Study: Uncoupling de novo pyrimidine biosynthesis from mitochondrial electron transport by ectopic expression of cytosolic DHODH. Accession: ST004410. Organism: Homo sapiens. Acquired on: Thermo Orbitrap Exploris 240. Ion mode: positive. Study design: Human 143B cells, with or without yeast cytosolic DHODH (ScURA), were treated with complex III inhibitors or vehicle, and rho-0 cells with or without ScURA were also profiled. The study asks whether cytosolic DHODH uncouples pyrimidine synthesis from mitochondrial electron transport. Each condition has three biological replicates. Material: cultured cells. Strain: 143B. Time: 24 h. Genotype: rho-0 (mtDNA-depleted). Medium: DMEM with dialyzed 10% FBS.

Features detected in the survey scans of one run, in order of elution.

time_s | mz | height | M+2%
94 | 323.089 | 4.9e5 | -
94 | 315.174 | 4.4e5 | -
94 | 212.091 | 3.7e5 | -
94 | 156.981 | 2.7e5 | -
94 | 156.102 | 2.4e5 | -
94 | 353.117 | 2.2e5 | -
95 | 157.988 | 9.4e4 | -
96 | 158.096 | 2.4e5 | -
96 | 146.096 | 1.1e5 | -
96 | 245.201 | 8.9e4 | -
96 | 210.196 | 8.5e4 | -
97 | 146.165 | 4.4e5 | -
97 | 86.060 | 4.3e5 | -
97 | 216.066 | 2.9e5 | -
97 | 219.113 | 2.3e5 | -
97 | 130.086 | 1.7e5 | -
97 | 316.177 | 9.3e4 | -
97 | 299.258 | 8.3e4 | -
97 | 128.071 | 8.0e4 | -
97 | 684.203 | 7.7e4 | -
98 | 206.139 | 9.7e5 | -
98 | 172.116 | 5.7e5 | -
98 | 168.123 | 3.6e5 | -
98 | 196.080 | 2.0e5 | -
98 | 269.099 | 1.7e5 | -
98 | 494.348 | 1.6e5 | -
98 | 271.075 | 1.4e5 | -
98 | 401.195 | 1.4e5 | -
98 | 413.266 | 1.1e5 | -
98 | 152.100 | 1.1e5 | -
98 | 719.542 | 9.9e4 | -
98 | 97.991 | 8.7e4 | -
98 | 329.154 | 8.3e4 | -
98 | 225.160 | 7.2e4 | -
98 | 95.060 | 6.7e4 | -
99 | 330.191 | 7.9e5 | -
99 | 172.097 | 6.1e5 | -
99 | 202.107 | 4.6e5 | -
99 | 74.096 | 3.0e5 | -
99 | 220.111 | 1.3e5 | -
